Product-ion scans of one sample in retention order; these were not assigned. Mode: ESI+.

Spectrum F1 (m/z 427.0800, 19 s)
- 98.9753 (27)
- 158.9967 (43)
- 170.9964 (27)
- 177.0072 (26)
- 201.0072 (63)
- 219.0178 (50)
- 243.0176 (82)
- 261.0280 (91)
- 279.0385 (100)
- 321.0491 (50)

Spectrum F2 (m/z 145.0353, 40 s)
- 56.9653 (4)
- 84.9599 (100)
- 85.0286 (6)
- 97.0078 (5)
- 99.0442 (5)
- 100.1121 (4)
- 102.9704 (24)
- 120.9810 (13)
- 121.9663 (4)
- 122.0194 (74)

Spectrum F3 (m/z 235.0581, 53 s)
- 57.0704 (29)
- 78.9619 (15)
- 84.9598 (73)
- 88.0215 (15)
- 113.9638 (100)
- 131.9743 (27)
- 179.1071 (65)
- 210.9489 (23)
- 212.9466 (21)
- 235.0585 (32)

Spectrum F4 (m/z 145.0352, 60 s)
- 56.9653 (5)
- 84.9598 (100)
- 85.0285 (4)
- 97.0077 (5)
- 99.0440 (4)
- 100.1121 (3)
- 102.9703 (26)
- 120.9809 (13)
- 121.9662 (4)
- 122.0193 (67)

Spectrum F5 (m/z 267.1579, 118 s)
- 99.0441 (85)
- 145.1011 (61)
- 175.0970 (91)
- 185.1326 (64)
- 203.1432 (84)
- 213.1111 (94)
- 221.1538 (92)
- 231.1228 (83)
- 249.1483 (100)
- 267.1539 (76)

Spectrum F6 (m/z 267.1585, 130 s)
- 71.0494 (17)
- 89.0599 (16)
- 93.0699 (18)
- 99.0440 (76)
- 107.0855 (16)
- 109.0648 (15)
- 191.1066 (15)
- 231.1378 (19)
- 249.1486 (25)
- 267.1570 (100)

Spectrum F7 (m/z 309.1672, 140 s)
- 81.0700 (4)
- 93.0699 (2)
- 123.1172 (2)
- 135.0802 (2)
- 227.0590 (20)
- 245.0694 (77)
- 246.0721 (4)
- 263.0799 (38)
- 291.1563 (6)
- 309.1658 (100)

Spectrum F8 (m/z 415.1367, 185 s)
- 89.0599 (12)
- 93.0703 (14)
- 95.0856 (9)
- 97.0654 (10)
- 119.0863 (13)
- 149.0965 (9)
- 175.1481 (9)
- 369.1939 (15)
- 405.3972 (8)
- 415.1341 (100)

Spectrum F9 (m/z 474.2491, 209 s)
- 69.0338 (19)
- 107.0857 (6)
- 111.0441 (7)
- 119.0857 (100)
- 120.0892 (6)
- 129.0549 (9)
- 133.0649 (24)
- 135.0807 (11)
- 147.0653 (24)
- 149.0596 (5)

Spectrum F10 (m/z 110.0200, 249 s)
- 67.0546 (1)
- 72.9374 (3)
- 77.9990 (7)
- 86.0066 (4)
- 87.0042 (100)
- 88.0043 (4)
- 90.9478 (3)
- 96.0094 (14)
- 97.0097 (3)

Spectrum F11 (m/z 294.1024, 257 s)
- 55.0184 (3)
- 55.0548 (3)
- 81.0701 (6)
- 95.0857 (4)
- 125.0962 (6)
- 261.0727 (4)
- 276.0966 (100)
- 277.0998 (45)
- 278.0957 (5)
- 294.1024 (12)

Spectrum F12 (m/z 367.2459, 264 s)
- 67.0545 (19)
- 81.0702 (30)
- 95.0856 (35)
- 107.0855 (21)
- 109.1015 (20)
- 133.1016 (21)
- 151.1118 (29)
- 331.2628 (25)
- 349.2737 (18)
- 367.2446 (100)

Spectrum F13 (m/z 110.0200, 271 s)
- 72.9374 (2)
- 77.9990 (7)
- 86.0065 (4)
- 87.0042 (100)
- 88.0043 (5)
- 90.9478 (2)
- 96.0094 (11)
- 97.0096 (3)

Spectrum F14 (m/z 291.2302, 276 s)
- 69.0703 (8)
- 81.0701 (10)
- 93.0699 (17)
- 95.0855 (13)
- 107.0856 (12)
- 121.1015 (13)
- 135.1167 (8)
- 147.1169 (10)
- 149.1324 (11)
- 291.2296 (100)

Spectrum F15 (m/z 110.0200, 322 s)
- 69.0451 (1)
- 70.0655 (1)
- 72.9374 (3)
- 77.9989 (8)
- 86.0065 (4)
- 87.0042 (100)
- 88.0043 (10)
- 90.9477 (3)
- 96.0094 (10)
- 97.0096 (6)

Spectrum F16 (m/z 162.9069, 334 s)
- 90.9765 (4)
- 105.0332 (5)
- 107.0855 (4)
- 121.0163 (93)
- 121.0757 (4)
- 122.0713 (19)
- 122.0840 (6)
- 123.0791 (6)
- 131.9396 (4)
- 139.0267 (100)

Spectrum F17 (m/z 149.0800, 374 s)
- 68.0500 (26)
- 84.0444 (6)
- 107.0602 (7)
- 110.0840 (9)
- 149.0825 (100)

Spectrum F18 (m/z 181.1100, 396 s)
- 57.9353 (5)
- 98.9614 (10)
- 116.9721 (100)
- 117.9809 (4)
- 125.9722 (3)
- 139.0979 (2)
- 139.9881 (66)
- 140.9960 (12)
- 148.9624 (3)
- 164.0822 (8)

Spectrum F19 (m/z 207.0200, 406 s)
- 83.0607 (15)
- 115.9642 (100)
- 124.0872 (24)
- 133.9747 (50)
- 148.0870 (14)
- 156.9914 (8)
- 165.1137 (96)
- 165.9919 (8)
- 166.0977 (21)
- 184.0019 (17)

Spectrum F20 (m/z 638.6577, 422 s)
- 110.8532 (3)
- 187.9464 (4)
- 309.3264 (34)
- 310.3097 (100)
- 311.3189 (4)
- 327.3365 (25)
- 389.0175 (4)
- 593.5993 (27)

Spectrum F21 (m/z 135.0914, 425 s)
- 50.9525 (3)
- 53.9604 (3)
- 76.9082 (4)
- 90.0008 (6)
- 91.0006 (100)
- 94.0657 (7)
- 99.0062 (8)
- 100.0059 (70)
- 121.9569 (15)
- 135.0916 (87)

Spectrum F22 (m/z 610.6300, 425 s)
- 281.2939 (26)
- 282.2787 (100)
- 282.3065 (5)
- 283.2823 (5)
- 299.3043 (27)
- 309.3261 (28)
- 310.3087 (82)
- 311.3132 (5)
- 327.3372 (20)
- 565.5657 (28)

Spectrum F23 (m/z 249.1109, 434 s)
- 59.0496 (2)
- 124.0870 (35)
- 125.0708 (3)
- 148.0867 (4)
- 162.0428 (100)
- 166.0973 (4)
- 190.0979 (13)
- 191.0816 (3)
- 207.1242 (12)
- 211.1882 (2)

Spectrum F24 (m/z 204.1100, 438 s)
- 84.0447 (7)
- 121.0162 (5)
- 126.0550 (13)
- 138.0550 (22)
- 139.0274 (17)
- 162.0428 (100)
- 162.1027 (6)
- 163.0982 (12)
- 187.0984 (6)
- 204.1113 (38)

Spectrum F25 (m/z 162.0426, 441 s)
- 90.9768 (9)
- 97.9999 (5)
- 121.0162 (90)
- 121.0761 (3)
- 121.9999 (2)
- 122.0712 (8)
- 122.0837 (6)
- 135.0916 (2)
- 139.0268 (97)
- 162.0428 (100)

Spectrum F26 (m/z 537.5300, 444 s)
- 60.0844 (3)
- 64.9777 (3)
- 85.0146 (3)
- 281.2953 (32)
- 282.2785 (100)
- 283.2821 (7)
- 299.3062 (18)

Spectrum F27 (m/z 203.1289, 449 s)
- 90.9767 (30)
- 121.0165 (12)
- 121.0765 (10)
- 138.0549 (10)
- 139.0268 (11)
- 162.0427 (100)
- 162.1026 (27)
- 162.9067 (9)
- 162.9977 (12)
- 203.1321 (77)

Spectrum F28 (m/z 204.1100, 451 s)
- 90.9768 (22)
- 121.0163 (7)
- 138.0548 (7)
- 139.0266 (19)
- 162.0429 (100)
- 162.1027 (19)
- 162.9070 (8)
- 162.9982 (24)
- 163.0985 (10)
- 204.1137 (53)

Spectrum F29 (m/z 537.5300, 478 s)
- 64.9778 (5)
- 90.9248 (5)
- 281.2963 (38)
- 282.2786 (100)
- 299.3051 (27)

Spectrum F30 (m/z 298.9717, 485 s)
- 64.9782 (2)
- 87.0444 (2)
- 87.9772 (4)
- 90.9768 (39)
- 135.0029 (2)
- 162.9981 (100)
- 184.8894 (23)
- 230.9850 (3)

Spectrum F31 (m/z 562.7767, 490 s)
- 58.0460 (3)
- 85.1196 (3)
- 90.9768 (100)
- 133.0238 (3)
- 158.9644 (55)
- 226.9520 (20)
- 363.1203 (4)
- 479.2050 (3)

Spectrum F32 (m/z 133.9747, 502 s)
- 74.9378 (19)
- 84.9599 (64)
- 89.0021 (30)
- 90.0008 (100)
- 91.0006 (27)
- 98.0074 (19)
- 99.0061 (67)
- 100.0059 (23)
- 115.9642 (23)
- 119.9574 (21)

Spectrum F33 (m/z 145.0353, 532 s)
- 56.9653 (4)
- 62.9295 (4)
- 84.9599 (100)
- 99.0442 (4)
- 102.9704 (24)
- 116.9720 (5)
- 118.9675 (6)
- 120.9809 (13)
- 121.9663 (22)
- 122.0193 (47)

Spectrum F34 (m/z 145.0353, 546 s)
- 56.9653 (4)
- 84.9599 (100)
- 85.9632 (3)
- 97.0077 (5)
- 99.0442 (5)
- 102.9704 (23)
- 118.9675 (4)
- 120.9809 (12)
- 121.9663 (15)
- 122.0194 (59)

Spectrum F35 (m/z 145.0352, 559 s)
- 56.9653 (4)
- 84.9598 (100)
- 85.0285 (3)
- 97.0077 (4)
- 99.0441 (5)
- 102.9703 (26)
- 120.9809 (13)
- 121.9662 (11)
- 122.0193 (60)
- 126.9720 (2)

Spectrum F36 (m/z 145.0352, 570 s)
- 56.9653 (4)
- 84.9598 (100)
- 85.9631 (3)
- 97.0077 (5)
- 99.0442 (4)
- 102.9703 (25)
- 120.9809 (11)
- 121.9663 (9)
- 122.0193 (67)
- 126.9721 (3)

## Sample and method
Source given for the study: environmental samples
Mass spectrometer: Q Exactive
Preparation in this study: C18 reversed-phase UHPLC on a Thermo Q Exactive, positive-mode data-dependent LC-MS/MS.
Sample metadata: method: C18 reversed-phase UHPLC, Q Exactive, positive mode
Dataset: EMP 500 Metabolomics
Keywords: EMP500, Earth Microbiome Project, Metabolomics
